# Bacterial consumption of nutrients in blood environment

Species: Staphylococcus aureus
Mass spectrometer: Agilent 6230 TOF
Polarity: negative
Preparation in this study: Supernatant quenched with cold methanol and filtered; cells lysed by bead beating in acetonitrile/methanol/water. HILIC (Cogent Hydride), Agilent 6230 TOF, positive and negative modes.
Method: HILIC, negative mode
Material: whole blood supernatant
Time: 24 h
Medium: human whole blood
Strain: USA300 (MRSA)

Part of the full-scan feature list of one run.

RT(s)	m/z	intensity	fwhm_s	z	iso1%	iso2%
1314	548.841	6.2e3	38	-	-	-
1315	452.859	8.5e3	114	-	-	-
1315	246.944	6.0e3	16	-	-	-
1316	306.926	8.5e3	23	-	-	-
1316	206.958	7.9e3	13	-	-	-
1316	498.838	6.4e3	7	-	-	-
1317	335.930	8.3e3	9	-	-	-
1318	211.954	1.0e4	9	-	-	-
1318	344.912	6.2e3	74	-	-	-
1320	1037.991	8.6e3	6	-	-	-
1321	336.921	7.7e3	18	-	-	-
1321	143.984	6.3e3	169	-	-	-
1323	308.924	8.6e3	27	-	-	-
1323	590.808	6.0e3	12	-	-	-
1324	1021.647	1.2e4	10	-	-	-
1324	516.838	6.2e3	31	-	-	-
1325	209.969	2.0e4	59	-	-	-
1325	236.949	9.0e3	7	-	-	-
1325	198.963	8.6e3	125	-	-	-
1325	252.929	8.0e3	23	-	-	-
1325	628.838	6.7e3	39	-	-	-
1326	1038.004	9.2e3	7	-	-	-
1327	514.837	6.2e3	10	-	-	-
1328	360.894	8.0e3	39	-	-	-
1328	505.881	7.6e3	137	-	-	-
1328	466.875	7.3e3	18	-	-	-
1328	344.990	5.9e3	10	-	-	-
1329	212.959	1.6e4	13	-	-	-
1329	354.925	1.0e4	19	-	-	-
1329	306.928	7.0e3	9	-	-	-
1329	524.829	6.6e3	8	-	-	-
1332	534.861	7.8e3	11	-	-	-
1332	422.858	7.1e3	8	-	-	-
1332	322.920	6.4e3	20	-	-	-
1333	290.998	9.5e3	110	-	-	-
1333	338.899	6.3e3	23	-	-	-
1334	236.944	7.6e3	17	-	-	-
1335	374.909	9.5e3	324	-	-	-
1335	424.888	7.7e3	61	-	-	-
1335	358.908	7.1e3	38	-	-	-
1335	498.841	6.3e3	14	-	-	-
1336	422.853	9.1e3	26	-	-	-
1336	473.893	8.1e3	319	-	-	-
1336	466.866	7.0e3	6	-	-	-
1336	222.952	6.1e3	16	-	-	-
1337	352.917	9.8e3	42	-	-	-
1337	284.942	9.6e3	14	-	-	-
1337	1022.558	9.1e3	9	-	-	-
1337	1038.003	7.9e3	10	-	-	-
1338	306.923	7.4e3	9	-	-	-
1339	460.863	7.5e3	72	-	-	-
1339	200.940	6.1e3	9	-	-	-
1340	470.873	9.9e3	220	-	-	-
1340	344.986	7.3e3	20	-	-	-
1340	514.843	6.6e3	14	-	-	-
1341	209.933	2.2e4	59	-	-	-
1341	262.931	1.1e4	13	-	-	-
1341	446.874	9.0e3	89	-	-	-
1341	414.889	8.4e3	102	-	-	-
1341	600.806	6.4e3	97	-	-	-
1342	290.931	1.0e4	27	-	-	-
1342	276.924	9.4e3	87	-	-	-
1342	195.939	8.9e3	44	-	-	-
1342	63.986	6.1e3	46	-	-	-
1342	496.834	6.0e3	74	-	-	-
1343	354.919	9.6e3	22	-	-	-
1343	258.925	7.4e3	7	-	-	-
1343	306.928	6.7e3	12	-	-	-
1344	128.973	1.3e4	11	-	-	-
1344	336.924	7.0e3	9	-	-	-
1345	548.836	5.9e3	13	-	-	-
1347	1021.630	1.2e4	12	-	-	-
1348	206.960	7.4e3	34	-	-	-
1349	240.931	1.4e4	217	-	-	-
1349	544.835	6.2e3	19	-	-	-
1350	290.932	1.1e4	5	-	-	-
1353	524.822	7.0e3	45	-	-	-
1354	440.876	9.8e3	56	-	-	-
1354	268.971	6.3e3	12	-	-	-
1355	444.887	9.2e3	64	-	-	-
1356	157.004	7.2e3	23	-	-	-
1357	422.857	8.7e3	18	-	-	-
1357	258.920	8.5e3	38	-	-	-
1358	336.920	7.7e3	6	-	-	-
1359	211.952	1.1e4	31	-	-	-
1359	522.829	1.0e4	126	-	-	-
1359	294.902	1.0e4	9	-	-	-
1359	391.906	6.0e3	96	-	-	-
1360	311.906	6.3e3	30	-	-	-
1361	456.887	9.8e3	44	-	-	-
1361	420.852	6.7e3	12	-	-	-
1362	290.934	1.1e4	24	-	-	-
1362	318.934	1.1e4	39	-	-	-
1362	528.838	7.2e3	21	-	-	-
1363	335.924	9.1e3	6	-	-	-
1363	532.834	7.5e3	11	-	-	-
1363	544.832	5.9e3	31	-	-	-
1364	422.861	7.6e3	4	-	-	-
1364	198.963	6.9e3	15	-	-	-
1365	209.968	1.7e4	11	-	-	-
1365	294.945	7.9e3	15	-	-	-
1366	212.956	1.6e4	34	-	-	-
1366	217.020	7.1e3	24	-	-	-
1367	444.883	8.9e3	22	-	-	-
1367	116.957	8.2e3	35	-	-	-
1367	222.950	6.6e3	26	-	-	-
1367	268.901	6.5e3	68	-	-	-
1368	209.933	2.1e4	11	-	-	-
1368	398.905	9.0e3	70	-	-	-
1368	336.925	7.2e3	19	-	-	-
1368	443.899	7.1e3	51	-	-	-
1368	628.832	6.5e3	20	-	-	-
1369	294.901	1.0e4	7	-	-	-
1369	354.919	8.7e3	21	-	-	-
1369	360.895	6.8e3	7	-	-	-
1369	268.967	6.5e3	13	-	-	-
1369	200.939	6.1e3	8	-	-	-
1370	484.872	8.2e3	101	-	-	-
1370	466.871	7.6e3	32	-	-	-
1370	284.949	7.5e3	15	-	-	-
1371	440.879	8.4e3	7	-	-	-
1372	438.876	1.0e4	6	-	-	-
1372	233.924	6.8e3	23	-	-	-
1373	1022.568	8.7e3	13	1	64	-
1374	111.866	1.2e4	14	-	-	-
1374	276.925	7.8e3	7	-	-	-
1374	206.961	7.3e3	33	-	-	-
1375	258.924	8.3e3	29	-	-	-
1376	195.936	9.1e3	7	-	-	-
1376	190.932	5.9e3	12	-	-	-
1377	362.887	2.0e4	280	-	-	-
1377	1038.012	9.3e3	22	-	-	-
1377	644.830	6.3e3	51	-	-	-
1377	344.989	6.2e3	44	-	-	-
1379	336.919	6.8e3	16	-	-	-
1379	468.867	6.7e3	84	-	-	-
1379	279.926	6.4e3	83	-	-	-
1380	462.845	9.6e3	52	-	-	-
1380	436.873	7.6e3	9	-	-	-
1381	335.928	9.7e3	125	-	-	-
1381	344.914	6.2e3	37	-	-	-
1382	534.856	7.1e3	8	-	-	-
1383	318.936	1.1e4	5	-	-	-
1383	217.016	7.3e3	32	-	-	-
1383	322.921	7.3e3	63	-	-	-
1383	398.900	6.3e3	9	-	-	-
1384	454.865	9.6e3	36	-	-	-
1384	444.887	8.6e3	56	-	-	-
1385	294.899	9.1e3	6	-	-	-
1385	456.883	8.6e3	20	-	-	-
1385	198.964	8.1e3	30	-	-	-
1385	258.922	7.5e3	16	-	-	-
1386	211.950	1.0e4	12	-	-	-
1386	294.947	7.6e3	11	-	-	-
1387	524.828	7.0e3	15	-	-	-
1388	236.951	6.7e3	8	-	-	-
1389	196.941	1.7e4	104	-	-	-
1389	200.938	7.0e3	12	-	-	-
1389	63.985	6.7e3	40	-	-	-
1389	443.898	6.6e3	13	-	-	-
1389	338.901	6.4e3	20	-	-	-
1390	430.870	1.4e4	484	-	-	-
1390	290.933	1.1e4	38	-	-	-
1390	195.939	8.5e3	18	-	-	-
1390	568.847	7.0e3	55	-	-	-
1391	582.846	9.7e3	59	-	-	-
1391	268.971	6.7e3	30	-	-	-
1391	315.925	6.7e3	112	-	-	-
1392	448.863	7.0e3	106	-	-	-
1392	360.893	7.0e3	14	-	-	-
1392	590.803	6.4e3	71	-	-	-
1393	544.834	6.9e3	34	-	-	-
1395	284.946	8.3e3	10	-	-	-
1396	212.958	1.4e4	14	-	-	-
1396	252.929	7.7e3	14	-	-	-
1396	338.896	6.7e3	12	-	-	-
1396	628.837	6.1e3	24	-	-	-
1397	212.953	1.4e4	10	-	-	-
1398	306.925	8.3e3	55	-	-	-
1401	195.936	9.3e3	21	-	-	-
1401	534.861	8.6e3	62	-	-	-
1401	582.841	8.1e3	16	-	-	-
1401	252.922	7.5e3	13	-	-	-
1401	205.963	7.0e3	10	-	-	-
1402	90.135	1.4e4	14	-	-	-
1402	460.866	7.1e3	16	-	-	-
1403	175.966	7.8e3	70	-	-	-
1403	116.956	7.4e3	26	-	-	-
1404	308.924	9.1e3	56	-	-	-
1404	1022.583	8.9e3	12	-	-	-
1404	446.875	8.8e3	17	-	-	-
1405	198.962	6.6e3	23	-	-	-
1406	424.885	8.4e3	17	-	-	-
1406	528.841	6.2e3	29	-	-	-
1406	338.904	6.0e3	8	-	-	-
1407	443.897	6.3e3	16	-	-	-
1408	398.905	8.0e3	27	-	-	-
1408	524.823	7.8e3	18	-	-	-
1408	567.859	6.6e3	26	-	-	-
1409	462.845	8.2e3	30	-	-	-
1409	600.809	6.2e3	10	-	-	-
1410	175.969	6.3e3	8	-	-	-
1410	552.850	6.1e3	48	-	-	-
1412	454.864	8.8e3	35	-	-	-
1413	568.847	6.5e3	10	-	-	-
1415	212.957	1.5e4	7	-	-	-
1415	217.019	7.4e3	28	-	-	-
1415	360.894	6.9e3	6	-	-	-
1415	175.966	6.1e3	9	-	-	-
1416	444.892	8.6e3	8	-	-	-
1416	446.877	7.2e3	12	-	-	-
1417	322.924	7.8e3	26	-	-	-
1417	284.948	7.7e3	7	-	-	-
1417	526.831	6.0e3	20	-	-	-
1418	1021.642	1.2e4	18	-	-	-
1418	490.882	1.2e4	130	-	-	-
1418	534.853	7.7e3	8	-	-	-
1419	462.851	8.3e3	10	-	-	-
1421	200.937	5.9e3	7	-	-	-
1422	443.900	6.2e3	14	-	-	-
1423	454.861	8.0e3	11	-	-	-
1424	175.971	6.9e3	6	-	-	-
1425	352.918	1.0e4	68	-	-	-
1426	209.968	2.2e4	51	-	-	-
1426	444.886	8.4e3	9	-	-	-
1426	460.867	6.7e3	15	-	-	-
1427	492.846	6.3e3	19	-	-	-
1428	338.903	6.3e3	8	-	-	-
1429	534.863	8.4e3	15	-	-	-
1429	294.946	8.1e3	33	-	-	-
1430	436.879	8.5e3	122	-	-	-
1433	195.936	9.3e3	14	-	-	-
1434	544.837	6.6e3	11	-	-	-
